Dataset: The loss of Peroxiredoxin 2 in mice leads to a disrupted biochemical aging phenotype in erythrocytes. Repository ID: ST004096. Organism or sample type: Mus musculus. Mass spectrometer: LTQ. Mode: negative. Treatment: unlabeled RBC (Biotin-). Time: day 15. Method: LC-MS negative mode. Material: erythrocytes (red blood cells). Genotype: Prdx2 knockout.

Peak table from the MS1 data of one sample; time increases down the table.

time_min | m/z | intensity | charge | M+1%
5.96 | 160.1 | 4.2e3 | - | -
5.96 | 287.3 | 3.9e3 | - | -
5.96 | 535.7 | 3.9e3 | - | -
5.96 | 508.3 | 3.4e3 | - | -
5.96 | 781.0 | 2.0e3 | - | -
5.97 | 392.6 | 1.1e4 | - | -
5.97 | 793.6 | 7.2e3 | - | -
5.97 | 803.7 | 6.7e3 | - | -
5.97 | 230.1 | 5.9e3 | - | -
5.97 | 355.3 | 5.4e3 | - | -
5.97 | 193.1 | 5.1e3 | - | -
5.97 | 467.5 | 4.2e3 | - | -
5.97 | 217.2 | 3.2e3 | - | -
5.98 | 328.7 | 8.2e3 | - | -
5.98 | 850.3 | 6.6e3 | - | -
5.98 | 692.7 | 4.9e3 | - | -
5.98 | 679.5 | 4.5e3 | - | -
5.98 | 707.9 | 3.4e3 | - | -
5.98 | 815.6 | 3.1e3 | - | -
5.98 | 216.3 | 2.6e3 | - | -
5.98 | 915.5 | 2.5e3 | - | -
5.98 | 202.2 | 2.4e3 | - | -
5.98 | 435.5 | 2.2e3 | - | -
5.98 | 354.8 | 1.3e4 | - | -
5.98 | 647.7 | 1.3e4 | - | -
5.98 | 645.8 | 1.0e4 | - | -
5.98 | 693.7 | 4.4e3 | - | -
5.98 | 534.6 | 4.2e3 | - | -
5.98 | 592.5 | 4.1e3 | - | -
5.99 | 665.3 | 6.5e3 | - | -
5.99 | 908.2 | 5.2e3 | - | -
5.99 | 340.4 | 4.7e3 | - | -
5.99 | 779.6 | 3.8e3 | - | -
5.99 | 266.3 | 1.8e3 | - | -
6.00 | 881.0 | 1.2e4 | - | -
6.00 | 555.4 | 1.1e4 | - | -
6.00 | 691.2 | 9.1e3 | - | -
6.00 | 854.1 | 8.2e3 | - | -
6.00 | 138.2 | 6.8e3 | - | -
6.00 | 365.4 | 6.3e3 | - | -
6.00 | 388.8 | 6.2e3 | - | -
6.00 | 655.5 | 6.1e3 | - | -
6.00 | 742.7 | 6.0e3 | - | -
6.00 | 639.9 | 4.8e3 | - | -
6.00 | 416.6 | 4.5e3 | - | -
6.00 | 424.6 | 3.8e3 | - | -
6.00 | 275.0 | 3.8e3 | - | -
6.00 | 882.4 | 3.8e3 | - | -
6.00 | 471.8 | 3.5e3 | - | -
6.00 | 263.3 | 3.5e3 | - | -
6.00 | 414.3 | 3.4e3 | - | -
6.00 | 667.6 | 1.0e4 | - | -
6.00 | 174.1 | 7.6e3 | - | -
6.00 | 668.6 | 7.4e3 | - | -
6.00 | 507.5 | 7.4e3 | - | -
6.00 | 540.6 | 6.0e3 | - | -
6.00 | 795.6 | 5.0e3 | - | -
6.00 | 676.9 | 4.6e3 | - | -
6.00 | 385.4 | 4.5e3 | - | -
6.00 | 422.4 | 4.0e3 | - | -
6.00 | 843.6 | 3.8e3 | - | -
6.00 | 370.6 | 3.7e3 | - | -
6.00 | 849.4 | 3.3e3 | - | -
6.01 | 486.1 | 1.2e4 | 1 | 49
6.01 | 569.4 | 9.9e3 | - | -
6.01 | 408.6 | 6.6e3 | - | -
6.01 | 399.8 | 5.7e3 | - | -
6.01 | 744.6 | 5.3e3 | - | -
6.01 | 461.4 | 5.0e3 | - | -
6.01 | 310.5 | 4.7e3 | - | -
6.01 | 676.6 | 4.6e3 | - | -
6.01 | 632.6 | 4.4e3 | - | -
6.01 | 904.6 | 4.3e3 | - | -
6.01 | 724.6 | 3.6e3 | - | -
6.01 | 640.7 | 3.3e3 | - | -
6.01 | 434.5 | 2.9e3 | - | -
6.02 | 659.7 | 1.3e4 | - | -
6.02 | 845.7 | 1.1e4 | - | -
6.02 | 400.9 | 8.7e3 | - | -
6.02 | 653.7 | 6.9e3 | - | -
6.02 | 907.7 | 5.6e3 | - | -
6.02 | 353.4 | 5.5e3 | - | -
6.02 | 226.2 | 5.3e3 | - | -
6.02 | 706.6 | 4.6e3 | - | -
6.02 | 838.4 | 4.5e3 | 1 | 57
6.02 | 767.5 | 1.3e4 | - | -
6.02 | 152.2 | 1.0e4 | - | -
6.02 | 796.5 | 8.6e3 | - | -
6.02 | 393.0 | 8.4e3 | - | -
6.02 | 776.7 | 6.4e3 | - | -
6.02 | 376.4 | 5.0e3 | - | -
6.02 | 693.2 | 4.8e3 | - | -
6.02 | 500.5 | 4.6e3 | - | -
6.02 | 495.4 | 3.5e3 | - | -
6.02 | 512.5 | 3.4e3 | - | -
6.02 | 573.8 | 3.3e3 | - | -
6.02 | 240.1 | 2.6e3 | - | -
6.03 | 506.7 | 7.2e3 | - | -
6.03 | 695.0 | 5.9e3 | - | -
6.03 | 441.2 | 5.7e3 | - | -
6.03 | 853.5 | 5.3e3 | - | -
6.03 | 608.7 | 5.1e3 | - | -
6.03 | 160.2 | 4.8e3 | - | -
6.03 | 607.7 | 4.2e3 | - | -
6.03 | 694.4 | 4.1e3 | - | -
6.03 | 891.3 | 3.7e3 | - | -
6.03 | 678.8 | 3.5e3 | - | -
6.03 | 237.2 | 3.1e3 | - | -
6.04 | 464.5 | 7.3e3 | - | -
6.04 | 665.8 | 7.0e3 | - | -
6.04 | 745.6 | 4.6e3 | - | -
6.04 | 265.3 | 3.9e3 | - | -
6.05 | 242.4 | 9.6e3 | - | -
6.05 | 210.2 | 7.1e3 | - | -
6.05 | 442.5 | 5.9e3 | - | -
6.05 | 732.6 | 5.7e3 | - | -
6.05 | 764.6 | 5.3e3 | - | -
6.05 | 128.2 | 4.9e3 | - | -
6.05 | 677.7 | 4.7e3 | - | -
6.05 | 661.6 | 4.4e3 | - | -
6.05 | 582.6 | 4.4e3 | - | -
6.05 | 521.4 | 3.7e3 | - | -
6.05 | 888.7 | 1.2e4 | - | -
6.05 | 363.4 | 7.9e3 | - | -
6.05 | 709.4 | 7.9e3 | 1 | 73
6.05 | 882.2 | 6.6e3 | - | -
6.05 | 477.6 | 6.3e3 | - | -
6.05 | 787.5 | 5.7e3 | - | -
6.05 | 262.3 | 5.6e3 | - | -
6.05 | 478.6 | 5.6e3 | - | -
6.05 | 321.5 | 3.2e3 | - | -
6.05 | 494.6 | 3.0e3 | - | -
6.05 | 452.7 | 2.9e3 | - | -
6.05 | 378.4 | 2.7e3 | - | -
6.06 | 278.3 | 1.1e4 | - | -
6.06 | 398.8 | 9.9e3 | - | -
6.06 | 574.6 | 9.6e3 | 1 | 38
6.06 | 662.6 | 8.6e3 | - | -
6.06 | 395.4 | 8.4e3 | - | -
6.06 | 225.2 | 7.5e3 | - | -
6.06 | 817.4 | 6.4e3 | - | -
6.06 | 276.5 | 4.7e3 | - | -
6.06 | 415.0 | 4.7e3 | - | -
6.06 | 296.4 | 4.2e3 | - | -
6.06 | 401.2 | 4.1e3 | - | -
6.06 | 688.3 | 4.0e3 | - | -
6.06 | 268.4 | 3.8e3 | - | -
6.06 | 840.4 | 3.7e3 | 1 | 54
6.07 | 261.3 | 1.3e4 | - | -
6.07 | 836.5 | 1.1e4 | 1 | 44
6.07 | 844.2 | 1.0e4 | - | -
6.07 | 666.6 | 9.8e3 | - | -
6.07 | 778.0 | 9.2e3 | - | -
6.07 | 690.0 | 5.9e3 | - | -
6.07 | 380.6 | 4.9e3 | - | -
6.07 | 453.5 | 3.9e3 | - | -
6.07 | 568.8 | 3.3e3 | - | -
6.07 | 383.4 | 3.0e3 | - | -
6.07 | 440.3 | 2.7e3 | - | -
6.07 | 216.3 | 2.5e3 | - | -
6.07 | 889.5 | 1.0e4 | - | -
6.07 | 868.1 | 9.3e3 | - | -
6.07 | 865.8 | 8.0e3 | - | -
6.07 | 691.8 | 7.9e3 | - | -
6.07 | 111.1 | 7.1e3 | - | -
6.07 | 270.5 | 7.0e3 | - | -
6.07 | 452.4 | 6.7e3 | - | -
6.07 | 374.2 | 5.3e3 | - | -
6.07 | 775.8 | 5.1e3 | - | -
6.07 | 429.3 | 4.1e3 | - | -
6.07 | 640.3 | 4.1e3 | - | -
6.07 | 424.3 | 3.9e3 | - | -
6.07 | 843.4 | 3.8e3 | - | -
6.07 | 592.6 | 3.7e3 | - | -
6.07 | 385.4 | 3.7e3 | - | -
6.07 | 247.2 | 3.5e3 | - | -
6.07 | 824.4 | 3.4e3 | 1 | 61
6.07 | 829.6 | 3.1e3 | - | -
6.08 | 805.7 | 7.3e3 | - | -
6.08 | 622.7 | 6.9e3 | - | -
6.08 | 479.5 | 6.4e3 | - | -
6.08 | 855.7 | 6.2e3 | - | -
6.08 | 638.0 | 4.7e3 | - | -
6.08 | 372.3 | 4.6e3 | - | -
6.08 | 391.4 | 4.0e3 | - | -
6.08 | 908.3 | 4.0e3 | - | -
6.08 | 593.7 | 3.3e3 | - | -
6.08 | 627.3 | 2.7e3 | - | -
6.08 | 816.3 | 2.7e3 | - | -
6.08 | 503.4 | 2.0e3 | - | -
6.08 | 274.2 | 1.8e3 | - | -
6.09 | 664.7 | 8.0e3 | - | -
6.09 | 338.8 | 6.5e3 | - | -
6.09 | 689.4 | 6.1e3 | - | -
6.09 | 342.4 | 5.4e3 | - | -
6.09 | 609.1 | 5.4e3 | - | -
6.09 | 354.4 | 4.6e3 | - | -
6.09 | 280.2 | 4.6e3 | - | -
6.09 | 556.5 | 4.4e3 | - | -
6.09 | 639.0 | 4.0e3 | - | -
6.09 | 498.4 | 3.9e3 | - | -
6.09 | 677.5 | 3.9e3 | - | -
6.09 | 908.9 | 3.0e3 | - | -
6.09 | 377.5 | 2.7e3 | - | -
6.10 | 325.4 | 1.2e4 | - | -
6.10 | 650.7 | 9.6e3 | - | -
6.10 | 352.6 | 9.1e3 | - | -
6.10 | 635.8 | 8.2e3 | - | -
6.10 | 867.3 | 8.1e3 | - | -
6.10 | 634.7 | 7.8e3 | - | -
6.10 | 616.5 | 6.4e3 | 1 | 42
6.10 | 343.3 | 5.8e3 | - | -
6.10 | 414.3 | 5.1e3 | - | -
6.10 | 361.2 | 4.3e3 | - | -
6.10 | 733.7 | 4.1e3 | - | -
6.10 | 706.5 | 4.0e3 | - | -
6.10 | 499.7 | 2.8e3 | - | -
6.10 | 463.0 | 2.6e3 | - | -
6.10 | 845.2 | 9.4e3 | - | -
6.10 | 358.9 | 8.0e3 | - | -
6.10 | 264.3 | 6.1e3 | - | -
6.10 | 907.2 | 5.7e3 | - | -
6.10 | 750.7 | 5.2e3 | - | -
6.10 | 678.4 | 4.7e3 | - | -
6.10 | 427.4 | 3.6e3 | - | -
6.10 | 335.4 | 3.3e3 | - | -
6.10 | 602.6 | 3.1e3 | - | -
6.10 | 840.7 | 3.1e3 | - | -
6.10 | 682.5 | 2.5e3 | - | -
6.11 | 859.2 | 1.1e4 | - | -
6.11 | 420.5 | 1.1e4 | - | -
6.11 | 808.4 | 7.6e3 | - | -
6.11 | 505.7 | 6.8e3 | - | -
6.11 | 610.6 | 6.1e3 | - | -
6.11 | 176.2 | 5.4e3 | - | -
6.11 | 654.7 | 5.2e3 | - | -
6.11 | 794.5 | 4.2e3 | - | -
6.11 | 355.2 | 4.0e3 | - | -
6.11 | 389.2 | 3.1e3 | - | -
6.11 | 493.4 | 2.9e3 | - | -
6.12 | 464.1 | 8.1e3 | - | -
6.12 | 768.5 | 5.7e3 | - | -
6.12 | 680.8 | 4.6e3 | - | -
6.12 | 272.4 | 3.9e3 | - | -
6.12 | 273.2 | 3.5e3 | - | -
6.12 | 891.0 | 3.4e3 | - | -
6.12 | 369.2 | 2.9e3 | - | -
6.12 | 839.7 | 2.3e3 | - | -
6.12 | 381.5 | 1.0e4 | - | -
6.12 | 618.7 | 1.0e4 | 1 | 59
6.12 | 848.2 | 8.1e3 | - | -
6.12 | 280.4 | 6.6e3 | - | -
6.12 | 392.6 | 6.5e3 | - | -
6.12 | 692.6 | 6.2e3 | - | -
6.12 | 901.6 | 5.8e3 | - | -
6.12 | 382.4 | 5.1e3 | - | -
6.12 | 707.2 | 4.8e3 | - | -
6.12 | 266.3 | 3.4e3 | - | -
6.12 | 929.6 | 2.5e3 | - | -
6.12 | 752.5 | 2.3e3 | - | -
6.13 | 282.4 | 1.3e4 | - | -
6.13 | 258.5 | 5.4e3 | - | -
6.13 | 689.6 | 4.9e3 | - | -
6.13 | 520.6 | 4.6e3 | - | -
6.13 | 823.3 | 4.5e3 | - | -
6.13 | 438.6 | 4.2e3 | - | -
6.13 | 393.6 | 3.9e3 | - | -
6.13 | 394.8 | 3.7e3 | - | -
6.13 | 697.3 | 2.3e3 | - | -
6.14 | 870.2 | 1.1e4 | - | -
6.14 | 731.6 | 8.5e3 | - | -
6.14 | 618.3 | 7.7e3 | - | -
6.14 | 691.4 | 7.5e3 | - | -
6.14 | 637.7 | 6.8e3 | - | -
6.14 | 442.9 | 6.1e3 | - | -
6.14 | 709.0 | 5.1e3 | - | -
6.14 | 749.2 | 5.1e3 | - | -
6.14 | 678.8 | 4.8e3 | - | -
6.14 | 693.8 | 4.6e3 | - | -
6.14 | 679.8 | 4.2e3 | - | -
6.14 | 192.2 | 4.0e3 | - | -
6.14 | 202.3 | 4.0e3 | - | -
6.14 | 842.5 | 3.5e3 | - | -
6.14 | 378.5 | 3.0e3 | - | -
6.14 | 641.5 | 2.4e3 | - | -
6.14 | 398.5 | 1.1e4 | - | -
6.14 | 239.2 | 6.6e3 | - | -
6.14 | 375.3 | 6.2e3 | - | -
6.14 | 111.1 | 4.8e3 | - | -
6.14 | 695.4 | 4.6e3 | - | -
6.14 | 795.2 | 4.0e3 | - | -
6.14 | 370.8 | 3.5e3 | - | -
6.14 | 462.7 | 2.7e3 | - | -
6.14 | 715.4 | 2.3e3 | - | -
6.15 | 889.0 | 1.2e4 | 1 | 60
6.15 | 298.4 | 1.1e4 | - | -
6.15 | 720.7 | 1.0e4 | - | -
6.15 | 869.5 | 8.5e3 | - | -
6.15 | 420.9 | 6.2e3 | - | -
6.15 | 802.4 | 5.8e3 | - | -
6.15 | 803.5 | 5.8e3 | - | -
6.15 | 907.9 | 5.7e3 | - | -
6.15 | 235.2 | 4.4e3 | - | -
6.15 | 367.4 | 4.3e3 | - | -
6.15 | 126.2 | 4.2e3 | - | -
6.15 | 218.2 | 4.1e3 | - | -
6.15 | 449.5 | 4.0e3 | - | -
6.15 | 237.2 | 3.0e3 | - | -
6.15 | 677.9 | 2.3e3 | - | -
6.15 | 591.7 | 2.0e3 | - | -
6.16 | 879.8 | 1.3e4 | - | -
6.16 | 506.4 | 1.1e4 | - | -
6.16 | 688.8 | 6.3e3 | - | -
6.16 | 206.2 | 5.5e3 | - | -
6.16 | 668.0 | 5.2e3 | - | -
6.16 | 734.8 | 4.1e3 | - | -
6.16 | 563.7 | 4.0e3 | - | -
6.16 | 413.4 | 3.8e3 | - | -
6.16 | 355.2 | 3.7e3 | - | -
6.16 | 744.5 | 3.4e3 | - | -
6.16 | 694.1 | 2.8e3 | - | -
6.16 | 628.3 | 2.8e3 | - | -
6.17 | 407.5 | 7.8e3 | - | -
6.17 | 902.6 | 7.8e3 | - | -
6.17 | 354.8 | 7.6e3 | - | -
6.17 | 180.1 | 6.7e3 | - | -
6.17 | 822.2 | 6.1e3 | - | -
6.17 | 639.8 | 5.7e3 | - | -
6.17 | 421.4 | 5.4e3 | - | -
6.17 | 244.1 | 4.7e3 | - | -
6.17 | 638.5 | 4.2e3 | - | -
6.17 | 491.3 | 4.2e3 | - | -
6.17 | 307.2 | 3.6e3 | - | -
6.17 | 140.2 | 3.1e3 | - | -
6.17 | 667.4 | 7.9e3 | - | -
6.17 | 609.1 | 5.4e3 | - | -
6.17 | 422.4 | 4.5e3 | - | -
6.17 | 850.5 | 4.3e3 | - | -
6.17 | 681.8 | 4.3e3 | 1 | 49
6.17 | 385.4 | 4.2e3 | - | -
6.17 | 353.2 | 3.9e3 | - | -
6.17 | 512.5 | 3.4e3 | - | -
6.17 | 305.3 | 3.3e3 | - | -
6.17 | 455.4 | 2.7e3 | - | -
6.18 | 167.1 | 1.1e4 | - | -
6.18 | 506.7 | 9.5e3 | - | -
6.18 | 750.4 | 7.7e3 | 1 | 55
6.18 | 886.2 | 7.3e3 | - | -
6.18 | 723.5 | 5.8e3 | - | -
6.18 | 804.5 | 5.6e3 | - | -
6.18 | 608.7 | 5.6e3 | - | -
6.18 | 374.4 | 4.6e3 | - | -
6.18 | 412.7 | 4.5e3 | - | -
6.18 | 204.3 | 4.2e3 | - | -
6.18 | 443.0 | 4.0e3 | - | -
6.18 | 439.5 | 3.9e3 | - | -
6.18 | 588.7 | 3.6e3 | - | -
6.18 | 864.2 | 3.3e3 | - | -
6.18 | 508.6 | 2.9e3 | - | -
6.18 | 733.6 | 2.5e3 | - | -
6.18 | 321.5 | 2.4e3 | - | -
6.18 | 292.4 | 2.3e3 | - | -
6.19 | 442.2 | 4.8e3 | - | -
6.19 | 582.3 | 3.5e3 | - | -
6.19 | 837.4 | 3.5e3 | - | -
6.19 | 840.6 | 3.5e3 | - | -
6.19 | 432.7 | 3.2e3 | - | -
6.19 | 917.9 | 2.9e3 | - | -
6.19 | 554.5 | 2.9e3 | - | -
6.19 | 393.8 | 2.4e3 | - | -
6.19 | 552.6 | 8.2e3 | 1 | 57
6.19 | 748.5 | 7.9e3 | - | -
6.19 | 886.6 | 7.7e3 | - | -
6.19 | 881.5 | 4.3e3 | - | -
6.19 | 240.7 | 4.3e3 | - | -
6.19 | 291.2 | 4.0e3 | - | -
6.19 | 390.9 | 3.2e3 | - | -
6.19 | 337.5 | 2.3e3 | - | -
6.20 | 372.7 | 8.5e3 | - | -
6.20 | 154.2 | 5.5e3 | - | -
6.20 | 463.6 | 4.6e3 | - | -
6.20 | 435.4 | 4.2e3 | - | -
6.20 | 386.8 | 4.2e3 | - | -
6.20 | 674.6 | 3.8e3 | - | -
6.20 | 353.4 | 3.6e3 | - | -
6.20 | 365.4 | 3.4e3 | - | -
6.20 | 780.5 | 3.0e3 | - | -
6.20 | 388.2 | 2.4e3 | - | -
6.20 | 696.3 | 1.9e3 | - | -
6.21 | 860.8 | 1.0e4 | - | -
6.21 | 889.2 | 1.0e4 | - | -
6.21 | 357.2 | 4.3e3 | - | -
6.21 | 915.7 | 4.3e3 | - | -
6.21 | 734.5 | 3.8e3 | - | -
6.21 | 665.7 | 3.5e3 | - | -
6.21 | 303.5 | 3.2e3 | - | -
6.21 | 461.3 | 3.1e3 | - | -
6.21 | 453.4 | 3.0e3 | - | -
6.21 | 795.4 | 2.9e3 | - | -
6.21 | 457.4 | 2.5e3 | - | -
